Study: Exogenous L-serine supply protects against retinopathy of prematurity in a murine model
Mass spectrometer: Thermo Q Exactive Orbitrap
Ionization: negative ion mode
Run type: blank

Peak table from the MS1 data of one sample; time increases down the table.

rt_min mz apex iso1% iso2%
6.35 258.9200 1.4e4 - -
6.35 134.0424 1.4e4 - -
6.35 110.0710 1.2e4 - -
6.35 236.0930 9.6e3 - -
6.35 219.0987 9.5e3 - -
6.35 323.1676 9.3e3 - -
6.35 189.0404 9.2e3 - -
6.35 132.0304 8.7e3 - -
6.35 186.0851 7.5e3 - -
6.38 208.0616 1.5e4 - -
6.38 78.3854 1.2e4 - -
6.38 258.0985 1.0e4 - -
6.38 126.0658 9.4e3 - -
6.38 100.6808 9.1e3 - -
6.38 91.0126 8.7e3 - -
6.38 280.0942 8.6e3 - -
6.38 827.8939 8.3e3 - -
6.38 279.1102 8.2e3 - -
6.38 165.0655 8.0e3 - -
6.38 247.0939 7.0e3 - -
6.40 140.9849 1.6e4 - -
6.40 139.0135 1.1e4 - -
6.40 245.1145 1.1e4 - -
6.40 202.1085 9.6e3 - -
6.40 118.9921 8.4e3 - -
6.40 116.9582 7.5e3 - -
6.40 76.9565 7.4e3 - -
6.42 181.0717 1.5e4 - -
6.42 78.3842 1.4e4 - -
6.42 178.0801 1.4e4 - -
6.42 88.4893 1.2e4 - -
6.42 294.1098 1.1e4 - -
6.42 242.1149 1.1e4 - -
6.42 226.0916 1.1e4 - -
6.42 162.0488 1.0e4 - -
6.42 139.0691 1.0e4 - -
6.42 105.0319 1.0e4 - -
6.42 97.0031 9.3e3 - -
6.42 906.1153 8.5e3 - -
6.42 153.0767 8.4e3 - -
6.42 204.0514 8.2e3 - -
6.42 108.0270 8.0e3 - -
6.42 265.1196 7.8e3 - -
6.42 629.2483 7.7e3 - -
6.42 226.5318 7.6e3 - -
6.44 107.0553 3.0e4 - -
6.44 203.0673 1.1e4 - -
6.44 235.0726 1.0e4 - -
6.44 276.0993 1.0e4 - -
6.44 83.0375 1.0e4 - -
6.44 335.9011 9.6e3 - -
6.44 83.0432 9.2e3 - -
6.44 182.0921 8.9e3 - -
6.44 232.1192 8.7e3 - -
6.44 132.0830 7.3e3 - -
6.44 172.9976 7.0e3 - -
6.44 132.0318 6.8e3 - -
6.44 129.0906 6.7e3 - -
6.46 239.0674 9.5e3 - -
6.46 313.1743 9.4e3 - -
6.46 148.0865 8.8e3 - -
6.46 91.0126 7.8e3 - -
6.48 72.0079 7.8e3 - -
6.51 310.0348 2.0e4 - -
6.51 78.3848 1.6e4 - -
6.51 88.4891 1.2e4 - -
6.51 69.9176 1.1e4 - -
6.51 119.0390 8.4e3 - -
6.53 499.1483 2.6e4 - -
6.53 139.9975 1.5e4 - -
6.53 299.1478 1.2e4 - -
6.53 174.0852 8.0e3 - -
6.57 94.9622 2.5e4 - -
6.57 254.1150 7.4e3 - -
6.60 73.0282 2.1e4 - -
6.60 173.0648 9.9e3 - -
6.60 228.0991 9.1e3 - -
6.60 172.9153 7.6e3 - -
6.62 152.0009 8.4e3 - -
6.62 129.0318 6.9e3 - -
6.62 153.0768 6.5e3 - -
6.64 115.5766 5.9e3 - -
6.71 82.0479 6.5e3 - -
6.73 69.0082 2.3e4 - -
6.73 294.8869 1.4e4 - -
6.73 353.9522 1.0e4 - -
6.73 341.2054 9.5e3 - -
6.73 279.2319 9.1e3 - -
6.73 267.2320 9.1e3 - -
6.73 358.8793 8.7e3 - -
6.73 309.1518 7.6e3 - -
6.73 83.0376 7.3e3 - -
6.73 96.0191 6.9e3 - -
6.76 94.9959 2.7e4 - -
6.76 203.0755 7.2e3 - -
6.76 153.0291 6.8e3 - -
6.76 125.0536 6.5e3 - -
6.78 205.1082 9.6e3 - -
6.78 323.1675 9.0e3 - -
6.78 168.0804 6.7e3 - -
6.78 163.1114 6.7e3 - -
6.78 277.0005 6.3e3 - -
6.80 201.0961 6.8e3 - -
6.80 271.0938 6.0e3 - -
6.82 185.0567 8.9e3 - -
6.84 462.3066 1.0e4 - -
6.84 209.0567 9.3e3 - -
6.84 172.9978 8.9e3 - -
6.84 157.3135 8.3e3 - -
6.84 283.0300 7.9e3 - -
6.84 174.0852 7.5e3 - -
6.84 215.1277 7.0e3 - -
6.84 156.9503 6.9e3 - -
6.87 84.7051 1.1e4 - -
6.87 143.0812 1.0e4 - -
6.87 574.9023 8.5e3 - -
6.87 99.0551 8.2e3 - -
6.87 293.1784 8.1e3 - -
6.87 115.5773 8.0e3 - -
6.87 166.0972 6.3e3 - -
6.87 91.0130 6.1e3 - -
6.89 107.0152 2.3e4 - -
6.91 191.0183 2.3e4 - -
6.91 129.0180 1.4e4 - -
6.91 471.1168 1.3e4 - -
6.91 195.0874 1.0e4 - -
6.91 203.0674 9.1e3 - -
6.91 396.8640 8.9e3 - -
6.91 277.1435 8.9e3 - -
6.91 209.0819 7.8e3 - -
6.91 217.1081 7.2e3 - -
6.91 168.0037 6.6e3 - -
6.91 69.8911 5.2e3 - -
6.93 107.0551 2.7e4 - -
6.93 121.0279 1.3e4 - -
6.93 128.0339 9.3e3 - -
6.93 100.6807 8.1e3 - -
6.93 162.0407 7.3e3 - -
6.93 109.0600 6.9e3 - -
6.96 311.9006 9.0e3 - -
6.96 353.2147 7.5e3 - -
6.98 203.0754 8.6e3 - -
6.98 69.9172 8.5e3 - -
6.98 327.1898 8.2e3 - -
6.98 210.9303 5.5e3 - -
7.00 86.0316 7.8e3 - -
7.02 273.1096 6.9e3 - -
7.02 121.0030 6.6e3 - -
7.02 574.9231 6.6e3 - -
7.02 78.3536 6.5e3 - -
7.02 332.8829 6.2e3 - -
7.04 93.0194 6.5e3 - -
7.07 227.0345 8.1e3 - -
7.09 144.0189 9.4e3 - -
7.09 342.9968 6.6e3 - -
7.09 132.0283 6.2e3 - -
7.11 84.7058 1.2e4 - -
7.11 228.0991 1.1e4 - -
7.11 271.0940 9.6e3 - -
7.11 105.0319 9.3e3 - -
7.11 107.0601 9.2e3 - -
7.11 174.0853 8.7e3 - -
7.11 189.0405 8.5e3 - -
7.11 161.0536 8.0e3 - -
7.11 236.0930 7.6e3 - -
7.11 231.0875 7.2e3 - -
7.11 132.0312 6.7e3 - -
7.11 226.5306 5.3e3 - -
7.13 253.1196 9.0e3 - -
7.16 136.9352 1.2e4 - -
7.16 226.9493 7.2e3 - -
7.18 94.9964 2.2e4 - -
7.18 107.0554 1.8e4 - -
7.18 124.9900 1.2e4 - -
7.20 121.0280 1.8e4 - -
7.22 168.0037 5.1e3 - -
7.24 78.3847 1.1e4 - -
7.24 129.0907 5.7e3 - -
7.27 256.0941 1.1e4 - -
7.27 230.0671 1.1e4 - -
7.27 217.1082 1.1e4 - -
7.27 254.1149 9.6e3 - -
7.27 88.4896 9.5e3 - -
7.27 259.0938 9.1e3 - -
7.27 91.0121 8.5e3 - -
7.27 126.0546 8.3e3 - -
7.27 196.9353 7.2e3 - -
7.27 148.9717 6.9e3 - -
7.27 78.3540 6.7e3 - -
7.29 188.0200 9.8e3 - -
7.29 205.1082 8.9e3 - -
7.29 69.9173 7.8e3 - -
7.29 294.1099 7.3e3 - -
7.29 210.9304 6.9e3 - -
7.29 115.0387 6.8e3 - -
7.29 134.8648 6.8e3 - -
7.29 157.3139 6.7e3 - -
7.31 67.0289 1.5e4 - -
7.31 106.0476 8.9e3 - -
7.31 102.0548 7.7e3 - -
